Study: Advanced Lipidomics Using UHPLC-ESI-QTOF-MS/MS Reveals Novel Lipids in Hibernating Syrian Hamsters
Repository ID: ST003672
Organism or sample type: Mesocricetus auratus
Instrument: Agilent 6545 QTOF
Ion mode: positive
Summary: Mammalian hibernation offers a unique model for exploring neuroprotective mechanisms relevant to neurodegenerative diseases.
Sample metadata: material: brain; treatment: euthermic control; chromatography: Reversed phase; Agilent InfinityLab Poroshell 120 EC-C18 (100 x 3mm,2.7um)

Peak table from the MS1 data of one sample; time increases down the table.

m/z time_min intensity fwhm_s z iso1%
1558.117 9.47 1.2e3 10 1 81
791.057 9.47 8.4e2 10 - -
1551.619 9.47 8.3e2 7 1 122
1212.350 9.47 7.9e2 9 2 73
1203.356 9.47 7.2e2 9 2 158
1579.635 9.47 7.2e2 5 2 102
1182.351 9.47 7.2e2 7 2 108
885.044 9.47 6.6e2 13 - -
1299.325 9.47 6.5e2 9 - -
1636.120 9.47 5.8e2 6 2 155
1414.921 9.47 5.8e2 4 - -
1569.126 9.47 5.7e2 5 - -
518.321 9.47 5.7e2 13 - -
822.561 9.49 4.2e3 17 1 68
771.576 9.49 3.7e3 13 2 104
600.325 9.49 2.9e3 17 1 34
962.567 9.49 1.8e3 20 1 53
1550.133 9.49 1.8e3 13 1 110
1256.331 9.49 1.7e3 11 2 121
1235.333 9.49 1.5e3 11 2 118
824.071 9.49 1.1e3 12 - -
692.522 9.49 9.6e2 14 - -
184.073 9.49 9.0e2 22 - -
1191.837 9.49 8.0e2 10 2 94
1536.135 9.49 7.6e2 8 1 94
1222.830 9.49 7.0e2 9 2 93
1233.826 9.49 6.6e2 7 - -
908.539 9.49 6.1e2 16 - -
1224.352 9.49 5.8e2 6 - -
785.075 9.49 5.8e2 10 - -
840.526 9.51 5.0e3 20 - -
878.666 9.51 2.0e3 15 1 33
1216.353 9.51 1.3e3 10 2 88
947.574 9.51 1.2e3 22 - -
1200.334 9.51 1.1e3 5 - -
1161.393 9.51 8.2e2 7 - -
918.045 9.51 7.4e2 12 - -
1161.728 9.51 6.3e2 7 - -
1277.328 9.51 5.9e2 11 2 111
1528.130 9.52 1.6e3 8 1 90
1620.186 9.52 8.2e2 9 1 95
1310.327 9.52 6.0e2 11 2 112
1297.333 9.52 5.4e2 7 2 116
928.525 9.54 2.8e3 21 - -
970.515 9.54 2.7e3 22 1 61
889.567 9.54 2.2e3 20 - -
949.546 9.54 7.4e2 20 - -
853.537 9.54 6.1e2 7 - -
925.534 9.54 5.6e2 11 - -
543.343 9.56 2.5e3 10 1 44
882.596 9.56 1.5e3 13 1 61
897.537 9.56 8.9e2 10 - -
907.539 9.56 7.6e2 16 - -
836.051 9.56 5.9e2 5 - -
971.020 9.56 5.8e2 8 - -
887.548 9.56 5.5e2 6 - -
796.524 9.56 5.4e2 9 - -
753.563 9.57 2.6e3 12 1 34
749.531 9.57 1.4e3 13 - -
826.606 9.57 1.4e3 20 1 50
779.606 9.57 9.7e2 29 1 62
848.611 9.57 7.4e2 21 - -
931.539 9.57 6.5e2 6 - -
1568.158 9.57 5.4e2 7 1 119
861.541 9.57 5.3e2 34 - -
918.669 9.59 3.7e3 13 1 66
813.544 9.59 2.5e3 42 - -
1546.168 9.59 2.4e3 20 1 98
759.522 9.59 1.7e3 16 - -
856.504 9.59 1.2e3 34 1 50
802.568 9.59 7.9e2 21 - -
849.618 9.59 6.8e2 9 - -
863.626 9.59 6.2e2 8 - -
882.522 9.61 8.6e2 33 - -
770.507 9.61 8.4e2 12 - -
178.123 9.61 6.7e2 5 - -
1078.509 9.61 6.2e2 7 - -
702.413 9.61 6.0e2 4 - -
680.480 9.62 4.7e3 12 1 52
737.539 9.62 2.9e3 14 - -
748.525 9.62 2.3e3 12 - -
834.523 9.62 2.0e3 40 - -
883.520 9.62 9.6e2 24 - -
1189.835 9.62 8.5e2 8 - -
904.019 9.62 5.3e2 4 - -
1574.112 9.64 1.7e3 9 1 90
784.524 9.64 1.6e3 8 1 41
708.511 9.64 1.2e3 14 1 59
860.538 9.64 1.1e3 41 - -
701.409 9.66 1.4e3 9 - -
810.045 9.66 1.3e3 8 - -
1548.184 9.66 1.2e3 13 1 47
766.578 9.66 1.2e3 11 - -
736.541 9.66 8.4e2 11 - -
465.388 9.66 5.9e2 8 - -
830.510 9.67 1.8e3 11 1 56
1596.094 9.67 1.6e3 9 1 95
804.621 9.67 1.5e3 13 1 71
823.650 9.67 1.2e3 27 - -
894.477 9.67 8.0e2 11 - -
1016.516 9.67 6.7e2 12 - -
651.536 9.67 5.5e2 5 - -
1584.098 9.69 2.8e3 8 1 102
825.559 9.69 2.4e3 30 1 49
804.665 9.69 2.1e3 9 1 47
878.507 9.69 1.7e3 14 1 64
1578.144 9.69 1.6e3 11 1 107
796.076 9.69 1.4e3 13 - -
1606.080 9.69 1.3e3 9 1 100
1628.061 9.69 9.7e2 10 1 96
934.510 9.69 9.3e2 14 - -
1650.045 9.69 9.2e2 7 1 126
852.495 9.69 7.6e2 11 - -
175.119 9.69 6.3e2 9 - -
922.505 9.69 6.2e2 11 - -
449.395 9.69 5.5e2 29 - -
918.522 9.71 3.4e3 12 1 51
746.613 9.71 1.8e3 11 - -
944.515 9.71 1.3e3 13 1 62
798.600 9.71 1.0e3 12 1 77
924.580 9.71 1.0e3 9 1 57
570.545 9.71 6.7e2 10 - -
1600.125 9.71 5.9e2 5 - -
1000.523 9.71 5.5e2 8 - -
958.513 9.71 5.4e2 15 - -
800.660 9.72 2.5e3 11 1 59
783.645 9.72 1.8e3 8 - -
1024.465 9.72 1.7e3 13 1 59
866.543 9.72 1.1e3 12 - -
178.133 9.72 7.1e2 13 - -
1622.109 9.72 7.1e2 7 1 102
585.445 9.72 6.6e2 37 - -
950.597 9.74 2.6e3 11 1 55
741.599 9.74 1.1e3 16 - -
921.497 9.74 9.8e2 11 - -
427.388 9.74 7.2e2 51 - -
157.140 9.74 6.0e2 10 - -
738.542 9.76 2.5e3 20 1 49
893.560 9.76 2.3e3 15 1 47
747.614 9.76 1.6e3 10 - -
797.581 9.76 7.2e2 23 - -
935.514 9.76 7.2e2 9 - -
809.084 9.76 7.0e2 11 - -
1510.081 9.76 6.7e2 9 1 102
1032.599 9.76 6.5e2 8 - -
972.581 9.76 5.6e2 13 - -
250.144 9.77 8.7e2 57 - -
711.536 9.77 7.2e2 8 - -
372.323 9.77 6.9e2 13 - -
954.539 9.77 6.8e2 16 - -
823.051 9.77 6.6e2 7 - -
421.361 9.77 6.0e2 20 - -
807.576 9.77 5.9e2 12 - -
363.311 9.77 5.7e2 19 - -
791.643 9.77 5.3e2 13 - -
762.502 9.79 4.1e3 12 1 43
916.581 9.79 1.9e3 17 - -
844.508 9.79 9.6e2 14 1 49
598.587 9.79 8.8e2 12 - -
178.127 9.79 7.9e2 11 - -
1572.189 9.79 6.6e2 11 1 111
397.302 9.79 5.6e2 8 - -
689.526 9.79 5.5e2 21 - -
457.409 9.79 5.3e2 16 - -
732.591 9.81 4.4e3 14 1 46
825.610 9.81 7.4e2 12 - -
996.529 9.81 6.4e2 19 - -
1602.142 9.81 6.4e2 10 1 91
756.618 9.81 5.3e2 13 - -
848.557 9.82 3.2e3 10 1 49
1596.192 9.82 7.6e2 8 1 107
804.491 9.82 5.9e2 22 - -
796.574 9.84 2.9e3 20 - -
838.547 9.84 2.9e3 27 - -
813.673 9.84 1.5e3 12 - -
821.084 9.84 1.0e3 9 2 90
164.928 9.84 5.5e2 7 - -
1620.192 9.84 5.4e2 6 1 113
817.574 9.86 3.4e3 34 - -
568.335 9.86 1.1e3 13 - -
874.571 9.86 9.7e2 12 - -
338.255 9.86 8.1e2 14 - -
876.624 9.86 8.1e2 10 - -
251.185 9.86 6.5e2 27 - -
628.358 9.86 6.4e2 9 - -
914.585 9.87 3.4e3 12 1 62
940.579 9.87 1.8e3 9 1 55
917.568 9.87 1.7e3 16 1 58
890.541 9.87 1.2e3 5 - -
754.617 9.87 1.1e3 10 - -
833.083 9.87 8.8e2 8 - -
978.539 9.87 8.1e2 12 1 72
872.573 9.87 6.9e2 9 - -
252.123 9.87 6.0e2 16 - -
892.542 9.87 5.6e2 8 - -
389.259 9.89 7.0e2 97 - -
202.181 9.89 5.5e2 19 - -
1020.528 9.91 1.0e3 13 1 51
816.661 9.91 6.2e2 12 - -
252.158 9.91 5.9e2 9 - -
745.620 9.92 6.5e2 6 - -
258.181 9.94 6.6e2 97 - -
170.998 9.94 5.4e2 11 - -
780.595 9.96 2.2e3 12 1 50
772.525 9.96 2.0e3 12 - -
740.604 9.96 9.0e2 10 - -
230.957 9.96 6.4e2 13 - -
759.614 9.96 6.1e2 19 - -
211.143 9.96 5.9e2 10 - -
794.508 9.97 9.0e2 11 - -
188.968 9.97 8.1e2 20 - -
164.924 9.97 7.6e2 27 - -
780.632 9.97 6.2e2 8 - -
854.638 9.99 8.3e2 14 1 64
192.138 9.99 6.2e2 11 - -
770.507 9.99 6.0e2 12 - -
169.133 9.99 5.7e2 27 - -
550.628 10.01 4.3e3 17 1 40
839.625 10.01 9.2e2 16 - -
178.123 10.01 8.9e2 36 - -
254.139 10.01 8.1e2 99 - -
682.634 10.01 6.9e2 17 - -
312.362 10.01 6.6e2 16 - -
770.607 10.02 1.0e3 13 - -
228.195 10.02 7.1e2 18 - -
535.442 10.02 5.7e2 27 - -
772.622 10.02 5.7e2 11 - -
858.597 10.04 1.9e3 16 - -
976.464 10.04 1.8e3 13 1 63
537.535 10.04 1.4e3 26 1 45
700.564 10.04 6.0e2 14 - -
866.589 10.04 5.9e2 12 - -
208.133 10.04 5.7e2 30 - -
595.588 10.06 4.1e3 23 1 45
553.369 10.06 1.4e3 19 - -
886.509 10.06 8.5e2 13 - -
164.128 10.07 1.7e3 116 - -
846.477 10.07 6.7e2 9 - -
371.228 10.07 6.3e2 25 - -
190.125 10.07 5.6e2 21 - -
870.520 10.09 2.8e3 14 1 47
830.506 10.09 1.7e3 14 1 46
896.517 10.09 1.1e3 20 1 65
1488.098 10.09 1.0e3 10 1 78
272.258 10.09 8.3e2 21 - -
771.609 10.09 7.9e2 11 - -
479.405 10.09 5.7e2 27 - -
150.113 10.11 1.7e3 130 - -
198.993 10.11 9.9e2 29 - -
873.495 10.11 8.8e2 13 1 46
824.615 10.11 6.5e2 10 - -
603.531 10.11 6.3e2 12 - -
968.516 10.11 5.9e2 9 - -
806.639 10.12 1.9e3 17 1 37
576.469 10.12 1.3e3 26 - -
755.608 10.14 3.0e3 24 1 53
1512.097 10.14 1.9e3 9 1 93
737.551 10.14 1.8e3 14 - -
599.460 10.14 1.4e3 30 - -
838.687 10.14 8.0e2 21 - -
175.119 10.14 6.9e2 30 - -
465.332 10.14 5.7e2 46 - -
773.625 10.16 2.7e3 11 - -
777.646 10.16 1.5e3 12 1 48
859.601 10.16 1.3e3 15 - -
828.506 10.16 1.1e3 18 1 56
797.597 10.16 7.8e2 14 - -
1534.081 10.16 7.7e2 9 1 100
471.322 10.16 6.7e2 13 - -
132.102 10.16 6.6e2 85 - -
684.203 10.16 6.5e2 16 - -
728.592 10.16 6.0e2 27 - -
1082.468 10.16 5.9e2 15 1 72
1578.045 10.16 5.9e2 5 1 123
659.513 10.16 5.9e2 59 - -
738.544 10.17 4.7e3 12 1 52
1536.096 10.17 2.2e3 9 1 92
910.509 10.17 1.3e3 14 1 50
760.526 10.17 1.1e3 11 1 57
852.510 10.17 1.1e3 14 1 57
605.455 10.17 1.0e3 33 1 47
855.508 10.17 1.0e3 13 - -
782.508 10.17 9.5e2 14 1 57
870.476 10.17 8.0e2 12 - -
383.269 10.17 7.8e2 11 - -
830.681 10.17 7.5e2 7 - -
539.514 10.17 6.6e2 48 - -
559.433 10.17 6.6e2 21 - -
1556.060 10.17 6.4e2 6 1 93
543.379 10.17 6.2e2 9 - -
501.383 10.17 5.5e2 55 - -
815.529 10.17 5.3e2 10 - -
1000.465 10.19 2.0e3 14 1 62
897.498 10.19 1.1e3 13 1 53
698.618 10.19 7.4e2 9 - -
627.534 10.19 7.2e2 12 - -
552.534 10.19 7.2e2 10 - -
621.519 10.19 7.1e2 37 - -
727.582 10.19 6.9e2 15 - -
1602.045 10.19 6.5e2 7 1 103
736.525 10.19 6.3e2 16 - -
864.624 10.19 5.4e2 13 - -
894.520 10.21 3.5e3 13 1 61
834.607 10.21 3.1e3 13 1 52
437.352 10.21 2.6e3 13 - -
714.543 10.21 2.4e3 17 1 51
415.274 10.21 2.0e3 12 1 32
806.508 10.21 1.5e3 11 1 49
920.515 10.21 1.3e3 15 - -
1558.078 10.21 9.7e2 10 1 88
515.348 10.21 9.5e2 13 - -
772.597 10.21 7.9e2 13 - -
1580.058 10.21 7.1e2 8 1 100
421.360 10.21 6.8e2 24 - -
932.471 10.21 5.9e2 10 - -
361.223 10.21 5.3e2 40 - -
457.321 10.22 4.4e3 13 1 29
798.540 10.22 2.3e3 15 1 60
854.505 10.22 1.9e3 14 - -
784.664 10.22 1.7e3 13 1 49
801.611 10.22 7.6e2 8 - -
976.521 10.22 6.5e2 15 - -
1006.743 10.22 6.4e2 7 1 78
992.517 10.22 6.0e2 15 - -
252.159 10.22 5.5e2 12 - -
821.527 10.22 5.3e2 10 - -
890.638 10.24 3.9e3 12 1 62
252.124 10.24 5.6e2 23 - -
934.602 10.26 4.6e3 12 1 47
792.671 10.26 4.2e3 12 1 61
1016.604 10.26 1.4e3 12 1 48
767.603 10.26 6.3e2 16 - -
648.628 10.26 6.2e2 7 - -
616.464 10.26 5.5e2 9 - -
236.128 10.27 1.1e3 52 - -
872.629 10.27 7.3e2 8 - -
228.194 10.27 5.7e2 6 - -
745.621 10.29 4.9e3 13 1 48
820.522 10.29 9.1e2 15 - -
316.234 10.29 8.0e2 106 - -
566.428 10.29 5.3e2 28 - -
382.282 10.31 6.0e2 18 - -
774.541 10.32 3.3e3 19 1 47
796.522 10.32 1.5e3 18 1 41
624.603 10.32 8.9e2 15 - -
162.113 10.32 8.4e2 96 - -
372.326 10.32 5.5e2 11 - -
226.134 10.34 9.6e2 99 - -
852.621 10.34 6.2e2 4 - -
232.930 10.36 5.6e2 31 - -
838.544 10.37 1.2e3 7 - -
765.567 10.37 7.0e2 16 - -
882.517 10.39 5.4e2 37 - -
165.055 10.41 9.4e2 74 - -
759.636 10.41 8.5e2 31 - -
740.557 10.41 6.3e2 44 - -
228.195 10.41 5.4e2 31 - -
764.563 10.42 1.3e3 14 - -
300.289 10.44 5.6e2 34 - -
381.340 10.46 5.6e2 52 - -
226.988 10.49 5.3e2 31 - -
188.968 10.51 1.3e3 45 - -
818.603 10.51 1.1e3 12 1 47
824.616 10.51 7.4e2 17 1 62
135.044 10.51 6.7e2 56 - -
160.973 10.51 6.3e2 28 - -
358.206 10.51 5.3e2 21 - -
164.925 10.52 9.8e2 40 - -
714.587 10.52 7.5e2 28 - -
357.147 10.52 6.6e2 56 - -
206.913 10.52 6.4e2 37 - -
190.942 10.54 2.3e3 39 - -
242.977 10.56 7.0e2 41 - -
825.662 10.56 7.0e2 12 - -
285.229 10.57 3.5e3 117 - -
213.009 10.57 1.3e3 63 - -
176.139 10.57 9.3e2 98 - -
230.957 10.57 9.3e2 43 - -
172.097 10.57 6.5e2 42 - -
186.912 10.57 6.4e2 40 - -
148.097 10.59 4.5e3 106 - -
802.676 10.59 3.0e3 12 1 60
313.274 10.59 1.3e3 12 1 27
551.504 10.59 9.8e2 12 1 48
790.620 10.59 6.1e2 14 - -
824.657 10.61 1.4e3 12 - -
828.692 10.62 2.3e3 12 1 58
850.673 10.62 1.2e3 12 1 50
926.597 10.62 8.4e2 11 1 44
228.984 10.62 5.5e2 28 - -
120.091 10.64 1.7e3 99 - -
764.598 10.64 1.1e3 13 1 63
742.618 10.64 9.5e2 11 1 53
810.643 10.64 5.5e2 8 - -
106.966 10.66 1.6e3 50 - -
848.617 10.66 1.1e3 13 1 59
198.993 10.66 1.0e3 44 - -
170.998 10.66 8.5e2 45 - -
228.179 10.66 8.1e2 90 - -
952.612 10.66 7.0e2 12 1 59
